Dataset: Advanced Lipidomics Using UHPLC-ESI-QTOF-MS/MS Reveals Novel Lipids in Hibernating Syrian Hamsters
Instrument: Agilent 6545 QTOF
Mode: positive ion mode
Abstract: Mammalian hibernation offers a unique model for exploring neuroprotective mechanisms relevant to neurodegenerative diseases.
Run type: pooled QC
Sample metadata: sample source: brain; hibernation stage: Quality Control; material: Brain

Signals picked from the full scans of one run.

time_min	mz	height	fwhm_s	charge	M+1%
11.71	639.568	1.2e3	9	-	-
11.71	558.437	1.0e3	14	-	-
11.71	449.395	1.0e3	35	-	-
11.71	399.355	1.0e3	13	-	-
11.71	485.439	9.6e2	5	-	-
11.71	463.316	9.5e2	5	-	-
11.73	580.566	8.4e3	5	-	-
11.73	565.566	8.4e3	8	1	40
11.73	791.602	7.7e3	5	1	60
11.73	809.651	7.0e3	4	-	-
11.73	884.728	6.8e3	5	-	-
11.73	898.700	6.6e3	7	1	54
11.73	602.548	5.7e3	5	-	-
11.73	391.284	5.4e3	59	1	31
11.73	562.556	5.3e3	4	-	-
11.73	862.633	3.1e3	4	1	49
11.73	641.511	2.3e3	10	-	-
11.73	385.379	2.1e3	387	-	-
11.73	699.632	1.5e3	7	-	-
11.73	699.552	1.4e3	15	-	-
11.73	164.128	1.3e3	9	-	-
11.73	405.368	1.2e3	12	-	-
11.73	725.603	1.2e3	14	-	-
11.73	654.601	1.1e3	12	-	-
11.73	358.368	9.5e2	5	-	-
11.74	652.633	4.7e3	7	1	37
11.74	627.491	4.4e3	13	-	-
11.74	648.556	4.3e3	7	-	-
11.74	394.352	3.9e3	423	1	27
11.74	881.564	3.7e3	26	-	-
11.74	449.338	3.6e3	15	1	33
11.74	853.679	2.7e3	8	-	-
11.74	537.395	2.7e3	12	-	-
11.74	896.728	2.5e3	4	-	-
11.74	241.003	2.5e3	10	-	-
11.74	653.511	2.5e3	4	-	-
11.74	856.653	2.2e3	4	-	-
11.74	585.478	1.5e3	33	-	-
11.74	613.512	1.4e3	13	-	-
11.74	687.566	1.4e3	11	-	-
11.74	268.998	1.3e3	7	-	-
11.74	105.029	1.3e3	12	-	-
11.74	213.009	1.2e3	4	-	-
11.74	881.693	1.0e3	6	-	-
11.76	482.405	6.7e3	423	1	35
11.76	647.500	5.4e3	4	-	-
11.76	605.455	4.3e3	14	1	35
11.76	850.571	4.1e3	5	1	50
11.76	570.457	3.9e3	431	1	40
11.76	149.023	3.4e3	134	-	-
11.76	540.447	3.3e3	420	-	-
11.76	403.361	2.3e3	385	-	-
11.76	419.315	2.1e3	21	-	-
11.76	625.519	2.1e3	4	-	-
11.76	821.594	2.0e3	7	-	-
11.76	596.586	1.8e3	11	-	-
11.76	557.446	1.7e3	351	-	-
11.76	385.273	1.4e3	4	-	-
11.76	370.387	1.3e3	17	-	-
11.76	372.321	1.3e3	55	-	-
11.76	350.326	1.1e3	61	-	-
11.76	871.626	1.1e3	7	-	-
11.76	554.531	1.1e3	15	-	-
11.78	464.358	6.1e3	474	-	-
11.78	768.589	4.5e3	7	1	52
11.78	793.631	3.1e3	4	-	-
11.78	579.536	2.7e3	4	-	-
11.78	380.337	2.1e3	424	-	-
11.78	823.512	1.3e3	16	-	-
11.78	711.589	1.2e3	9	-	-
11.78	421.361	1.1e3	15	-	-
11.79	673.518	5.8e3	4	1	52
11.79	906.556	5.7e3	5	1	54
11.79	419.352	5.2e3	5	-	-
11.79	852.678	3.7e3	4	-	-
11.79	605.550	2.7e3	4	-	-
11.79	689.492	2.6e3	4	-	-
11.79	779.654	2.6e3	5	-	-
11.79	531.476	2.5e3	5	-	-
11.79	922.551	2.4e3	6	-	-
11.79	623.563	2.3e3	5	-	-
11.79	909.532	1.9e3	6	-	-
11.81	994.716	7.7e3	4	-	-
11.81	438.379	6.4e3	425	-	-
11.81	424.363	4.2e3	427	1	39
11.81	452.394	4.1e3	418	-	-
11.81	369.384	4.0e3	42	-	-
11.81	972.734	3.9e3	4	-	-
11.81	614.483	3.7e3	414	-	-
11.81	447.346	2.5e3	26	-	-
11.81	830.597	2.4e3	5	-	-
11.81	494.566	2.0e3	19	-	-
11.81	151.096	1.6e3	246	-	-
11.81	435.266	1.3e3	62	-	-
11.83	794.604	6.1e3	4	-	-
11.83	526.431	5.3e3	438	-	-
11.83	649.517	5.3e3	4	1	52
11.83	651.534	3.8e3	6	1	38
11.83	773.538	2.3e3	10	-	-
11.83	584.473	2.2e3	428	-	-
11.83	771.646	2.2e3	8	-	-
11.83	658.510	2.1e3	406	-	-
11.83	586.462	1.2e3	23	-	-
11.84	869.681	7.3e3	5	-	-
11.84	872.728	6.2e3	3	1	48
11.84	1510.151	2.2e3	4	-	-
11.84	655.561	1.2e3	11	-	-
11.86	551.504	5.6e3	5	-	-
11.86	711.602	3.0e3	7	-	-
11.86	653.550	2.6e3	4	-	-
11.86	786.602	2.6e3	9	-	-
11.86	714.589	2.1e3	31	-	-
11.86	564.430	1.6e3	19	-	-
11.86	700.570	1.5e3	25	-	-
11.86	517.419	1.2e3	24	-	-
11.88	1512.171	8.3e3	4	1	102
11.88	924.716	5.9e3	5	1	55
11.88	1604.239	4.7e3	4	1	109
11.88	712.603	2.5e3	9	-	-
11.89	930.661	8.0e3	8	1	53
11.89	825.619	7.8e3	9	-	-
11.89	595.532	4.0e3	4	-	-
11.89	846.605	3.3e3	5	-	-
11.89	870.633	2.9e3	7	1	46
11.89	531.407	2.7e3	22	-	-
11.89	946.656	2.1e3	4	-	-
11.89	609.593	1.9e3	12	-	-
11.89	675.532	1.8e3	7	-	-
11.89	904.647	1.7e3	4	-	-
11.89	794.549	1.2e3	5	-	-
11.91	522.597	5.3e3	23	1	45
11.91	749.531	4.3e3	4	-	-
11.91	313.274	3.8e3	5	-	-
11.91	516.418	3.7e3	36	-	-
11.91	582.564	3.4e3	32	-	-
11.91	339.289	3.3e3	4	-	-
11.91	856.733	3.0e3	4	-	-
11.91	882.566	3.0e3	25	-	-
11.91	523.510	2.5e3	10	1	49
11.91	705.610	2.4e3	4	-	-
11.91	361.273	1.8e3	5	-	-
11.91	666.463	1.5e3	19	-	-
11.91	888.647	1.5e3	5	-	-
11.91	681.484	1.4e3	18	-	-
11.91	746.564	1.2e3	6	-	-
11.91	544.454	1.2e3	12	-	-
11.91	547.400	1.2e3	12	-	-
11.91	655.601	1.1e3	5	-	-
11.93	643.527	8.2e3	6	-	-
11.93	642.581	5.2e3	9	1	43
11.93	636.639	2.8e3	8	-	-
11.93	579.582	2.0e3	7	-	-
11.93	439.382	1.9e3	417	-	-
11.93	827.572	1.6e3	7	-	-
11.93	601.474	1.2e3	143	-	-
11.93	690.595	1.2e3	6	-	-
11.93	128.125	1.1e3	6	-	-
11.94	766.655	8.4e3	4	1	66
11.94	649.631	6.6e3	4	-	-
11.94	651.533	2.9e3	5	-	-
11.94	936.649	1.2e3	4	-	-
11.96	917.668	8.6e3	4	1	48
11.96	581.561	7.5e3	35	-	-
11.96	695.676	5.9e3	4	-	-
11.96	857.651	2.3e3	5	-	-
11.96	566.557	1.5e3	4	-	-
11.96	580.580	1.2e3	6	-	-
11.96	327.201	1.2e3	28	-	-
11.98	812.615	8.2e3	4	-	-
11.98	932.676	5.2e3	8	1	52
11.98	858.623	4.2e3	16	1	58
11.98	540.534	3.6e3	11	-	-
11.98	659.507	1.5e3	8	-	-
11.98	694.628	1.2e3	9	-	-
11.98	637.585	1.1e3	16	-	-
11.99	796.584	7.1e3	4	1	55
11.99	766.573	5.2e3	5	-	-
11.99	859.675	4.6e3	4	-	-
11.99	583.565	4.4e3	5	-	-
11.99	920.638	4.3e3	7	1	68
11.99	741.600	2.9e3	29	-	-
11.99	741.637	1.5e3	28	-	-
11.99	713.571	1.3e3	7	-	-
12.01	855.703	6.7e3	5	-	-
12.01	792.589	5.6e3	4	-	-
12.01	609.585	5.5e3	4	-	-
12.01	755.617	4.0e3	14	-	-
12.01	854.597	3.9e3	8	1	56
12.01	826.570	2.6e3	8	-	-
12.01	788.556	2.5e3	8	-	-
12.01	740.638	1.9e3	15	-	-
12.01	880.608	1.7e3	16	1	58
12.03	852.586	4.7e3	4	1	48
12.03	892.676	3.6e3	5	-	-
12.03	919.666	2.2e3	6	-	-
12.03	814.570	2.1e3	4	-	-
12.03	753.636	1.6e3	38	-	-
12.03	743.616	1.4e3	32	-	-
12.03	712.617	9.6e2	6	-	-
12.04	916.682	6.1e3	4	-	-
